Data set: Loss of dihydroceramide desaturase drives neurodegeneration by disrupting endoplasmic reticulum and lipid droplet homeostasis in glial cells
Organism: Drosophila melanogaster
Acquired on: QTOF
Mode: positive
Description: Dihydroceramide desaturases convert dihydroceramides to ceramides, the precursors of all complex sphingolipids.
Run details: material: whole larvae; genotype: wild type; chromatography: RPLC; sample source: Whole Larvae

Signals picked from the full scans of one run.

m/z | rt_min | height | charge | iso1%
634.540 | 18.01 | 3.9e3 | - | -
568.566 | 18.01 | 2.8e3 | - | -
123.091 | 18.01 | 2.0e3 | - | -
578.659 | 18.01 | 1.8e3 | 1 | 48
129.102 | 18.01 | 1.4e3 | - | -
655.469 | 18.02 | 3.5e3 | 1 | 51
129.139 | 18.02 | 2.4e3 | - | -
639.496 | 18.03 | 5.3e3 | 1 | 52
635.543 | 18.03 | 1.6e3 | - | -
562.517 | 18.08 | 1.7e3 | - | -
559.517 | 18.08 | 5.1e3 | 1 | 46
595.588 | 18.08 | 1.8e3 | 1 | 57
593.418 | 18.09 | 6.5e3 | 1 | 37
624.640 | 18.09 | 6.1e3 | 1 | 43
540.536 | 18.09 | 2.2e3 | 1 | 39
220.935 | 18.09 | 2.1e3 | - | -
490.425 | 18.09 | 2.0e3 | - | -
425.214 | 18.09 | 1.9e3 | - | -
537.535 | 18.10 | 9.5e3 | 1 | 42
656.582 | 18.10 | 2.1e3 | 1 | 49
577.444 | 18.11 | 9.9e3 | 1 | 35
642.566 | 18.11 | 1.7e3 | 1 | 42
575.494 | 18.11 | 1.4e3 | - | -
805.580 | 18.11 | 1.4e3 | 1 | 74
810.598 | 18.15 | 3.1e3 | 1 | 48
603.460 | 18.22 | 9.5e3 | 1 | 37
814.632 | 18.22 | 2.1e3 | 1 | 54
123.089 | 18.22 | 1.9e3 | - | -
619.433 | 18.23 | 6.3e3 | 1 | 44
682.598 | 18.23 | 2.1e3 | 1 | 46
118.150 | 18.24 | 1.5e3 | - | -
574.518 | 18.25 | 1.5e3 | - | -
704.556 | 18.26 | 1.5e3 | 1 | 62
355.241 | 18.28 | 2.2e3 | - | -
164.922 | 18.29 | 1.9e3 | - | -
604.528 | 18.30 | 1.8e3 | 1 | 55
629.475 | 18.33 | 6.4e3 | 1 | 43
624.520 | 18.34 | 9.0e3 | 1 | 45
146.165 | 18.34 | 6.7e3 | - | -
546.525 | 18.35 | 8.5e3 | 1 | 43
645.450 | 18.35 | 5.2e3 | 1 | 43
708.613 | 18.35 | 1.5e3 | 1 | 55
651.640 | 18.35 | 1.4e3 | - | -
665.655 | 18.36 | 2.3e3 | - | -
602.491 | 18.37 | 2.3e3 | 1 | 55
805.580 | 18.39 | 1.8e3 | - | -
84.081 | 18.40 | 1.7e3 | - | -
579.437 | 18.40 | 1.5e3 | - | -
800.624 | 18.41 | 1.4e3 | - | -
563.465 | 18.42 | 2.8e3 | 1 | 28
730.573 | 18.45 | 4.0e3 | 1 | 55
1072.306 | 18.46 | 2.5e3 | 1 | 95
793.558 | 18.47 | 2.9e3 | - | -
768.559 | 18.48 | 7.6e3 | 1 | 46
790.532 | 18.48 | 3.4e3 | 1 | 50
739.555 | 18.48 | 1.4e3 | - | -
792.555 | 18.49 | 6.0e3 | - | -
1347.881 | 18.50 | 3.1e3 | 1 | 116
1251.926 | 18.52 | 9.3e3 | 1 | 86
606.458 | 18.52 | 7.5e3 | - | -
778.589 | 18.52 | 7.5e3 | 1 | 54
1342.926 | 18.52 | 2.0e3 | 1 | 89
285.243 | 18.52 | 1.9e3 | - | -
657.468 | 18.52 | 1.9e3 | 1 | 45
794.565 | 18.52 | 1.7e3 | - | -
549.487 | 18.53 | 4.6e3 | 1 | 42
1155.971 | 18.53 | 2.6e3 | 1 | 77
668.619 | 18.54 | 2.3e3 | 1 | 47
607.457 | 18.55 | 3.3e3 | - | -
650.535 | 18.56 | 2.4e3 | 1 | 45
772.586 | 18.56 | 2.0e3 | 1 | 57
655.490 | 18.57 | 1.8e3 | 1 | 51
611.184 | 18.58 | 1.7e3 | - | -
717.590 | 18.60 | 1.7e3 | - | -
610.184 | 18.61 | 2.9e3 | - | -
311.258 | 18.63 | 2.1e3 | - | -
1277.941 | 18.63 | 2.0e3 | 1 | 78
339.289 | 18.63 | 1.8e3 | - | -
575.503 | 18.64 | 2.7e3 | 1 | 32
694.634 | 18.64 | 1.6e3 | - | -
683.485 | 18.65 | 1.8e3 | - | -
630.543 | 18.73 | 4.5e3 | 1 | 48
590.546 | 18.76 | 3.4e3 | 1 | 46
636.556 | 18.83 | 6.7e3 | 1 | 44
657.485 | 18.84 | 5.8e3 | 1 | 49
548.540 | 18.85 | 6.1e3 | 1 | 42
667.670 | 18.85 | 4.9e3 | 1 | 40
604.506 | 18.85 | 4.3e3 | 1 | 43
653.655 | 18.86 | 2.8e3 | 1 | 48
610.587 | 18.86 | 1.7e3 | - | -
84.960 | 18.90 | 3.5e3 | - | -
620.559 | 19.05 | 1.5e3 | - | -
160.181 | 19.07 | 3.1e3 | - | -
600.520 | 19.13 | 1.9e3 | - | -
603.524 | 19.16 | 1.5e3 | 1 | 47
652.671 | 19.17 | 7.6e3 | 1 | 48
587.548 | 19.18 | 7.0e3 | 1 | 39
609.602 | 19.18 | 1.5e3 | - | -
623.620 | 19.19 | 1.9e3 | - | -
732.585 | 19.19 | 1.4e3 | 1 | 53
123.090 | 19.23 | 2.1e3 | - | -
647.464 | 19.24 | 7.0e3 | 1 | 42
710.629 | 19.25 | 2.4e3 | 1 | 54
631.491 | 19.25 | 1.0e4 | 1 | 38
696.614 | 19.26 | 1.8e3 | - | -
614.547 | 19.27 | 1.6e3 | 1 | 58
596.597 | 19.28 | 3.2e3 | 1 | 47
652.551 | 19.33 | 4.4e3 | 1 | 41
673.481 | 19.34 | 2.6e3 | 1 | 46
657.507 | 19.35 | 3.0e3 | - | -
658.510 | 19.35 | 2.1e3 | - | -
93.037 | 19.39 | 1.8e3 | - | -
607.469 | 19.41 | 1.8e3 | - | -
591.495 | 19.42 | 3.7e3 | 1 | 40
774.600 | 19.43 | 2.0e3 | 1 | 62
769.595 | 19.43 | 1.3e3 | - | -
696.650 | 19.48 | 1.5e3 | - | -
684.202 | 19.49 | 5.9e3 | 1 | 65
577.518 | 19.49 | 2.2e3 | 1 | 47
339.289 | 19.49 | 1.4e3 | - | -
659.500 | 19.57 | 3.3e3 | 1 | 55
638.574 | 19.58 | 3.6e3 | 1 | 47
643.527 | 19.59 | 7.0e3 | 1 | 47
84.081 | 19.59 | 1.4e3 | - | -
679.431 | 19.61 | 2.3e3 | 1 | 44
226.952 | 19.68 | 3.0e3 | - | -
616.564 | 19.84 | 1.4e3 | - | -
110.009 | 19.89 | 1.4e3 | - | -
123.090 | 19.93 | 2.3e3 | - | -
745.594 | 19.97 | 1.7e3 | - | -
129.102 | 19.98 | 1.4e3 | - | -
122.054 | 20.00 | 2.5e3 | - | -
628.551 | 20.03 | 2.2e3 | - | -
633.507 | 20.03 | 1.5e3 | - | -
680.702 | 20.08 | 4.5e3 | 1 | 45
694.718 | 20.09 | 9.0e3 | 1 | 49
615.580 | 20.09 | 2.9e3 | 1 | 52
771.612 | 20.09 | 1.4e3 | - | -
659.521 | 20.11 | 7.3e3 | - | -
593.598 | 20.11 | 7.1e3 | 1 | 43
738.661 | 20.11 | 1.6e3 | 1 | 59
675.496 | 20.12 | 4.3e3 | 1 | 47
797.626 | 20.12 | 1.4e3 | - | -
654.566 | 20.13 | 1.0e4 | 1 | 42
660.525 | 20.13 | 2.8e3 | 1 | 35
686.542 | 20.15 | 1.5e3 | - | -
685.538 | 20.27 | 3.5e3 | - | -
635.500 | 20.27 | 2.8e3 | 1 | 43
614.571 | 20.27 | 1.7e3 | - | -
579.534 | 20.27 | 1.4e3 | - | -
619.527 | 20.28 | 7.2e3 | 1 | 39
680.582 | 20.28 | 3.9e3 | 1 | 46
132.138 | 20.28 | 1.5e3 | - | -
701.512 | 20.29 | 1.7e3 | - | -
758.221 | 20.33 | 4.8e3 | 1 | 73
711.553 | 20.37 | 2.0e3 | 1 | 51
645.542 | 20.37 | 1.5e3 | 1 | 54
727.530 | 20.38 | 1.4e3 | - | -
706.599 | 20.40 | 2.3e3 | 1 | 51
906.846 | 20.41 | 1.4e3 | - | -
624.629 | 20.42 | 4.5e3 | 1 | 49
698.255 | 20.42 | 1.8e3 | - | -
699.256 | 20.42 | 1.4e3 | - | -
94.040 | 20.44 | 1.6e3 | - | -
349.180 | 20.45 | 1.5e3 | - | -
123.090 | 20.46 | 2.1e3 | - | -
92.011 | 20.46 | 1.5e3 | - | -
274.156 | 20.47 | 1.3e3 | - | -
945.808 | 20.50 | 1.6e3 | 1 | 81
661.537 | 20.53 | 5.8e3 | 1 | 43
656.582 | 20.54 | 6.5e3 | 1 | 50
677.511 | 20.54 | 3.0e3 | 1 | 40
726.662 | 20.54 | 1.4e3 | - | -
230.064 | 20.55 | 1.5e3 | - | -
740.676 | 20.56 | 2.1e3 | - | -
90.976 | 20.57 | 2.6e3 | - | -
760.863 | 20.67 | 1.9e3 | 1 | 44
146.912 | 20.69 | 1.5e3 | - | -
84.081 | 20.72 | 1.4e3 | - | -
703.527 | 20.76 | 5.3e3 | 1 | 53
767.695 | 20.76 | 1.9e3 | - | -
123.089 | 20.77 | 2.2e3 | - | -
752.676 | 20.78 | 2.3e3 | 1 | 52
766.691 | 20.79 | 3.2e3 | - | -
441.298 | 20.81 | 2.6e3 | - | -
744.592 | 20.82 | 4.6e3 | 1 | 56
765.522 | 20.82 | 2.0e3 | 1 | 70
727.567 | 20.82 | 1.8e3 | - | -
749.547 | 20.83 | 5.1e3 | - | -
715.575 | 20.85 | 1.4e3 | - | -
792.707 | 20.86 | 3.2e3 | - | -
708.613 | 20.87 | 1.0e4 | 1 | 53
729.543 | 20.87 | 5.8e3 | 1 | 45
713.569 | 20.88 | 1.0e4 | 1 | 43
793.710 | 20.88 | 1.7e3 | - | -
551.388 | 20.94 | 8.2e3 | 1 | 44
778.691 | 20.99 | 2.2e3 | - | -
607.566 | 21.01 | 1.5e3 | - | -
109.076 | 21.01 | 1.4e3 | - | -
647.560 | 21.01 | 7.3e3 | 1 | 36
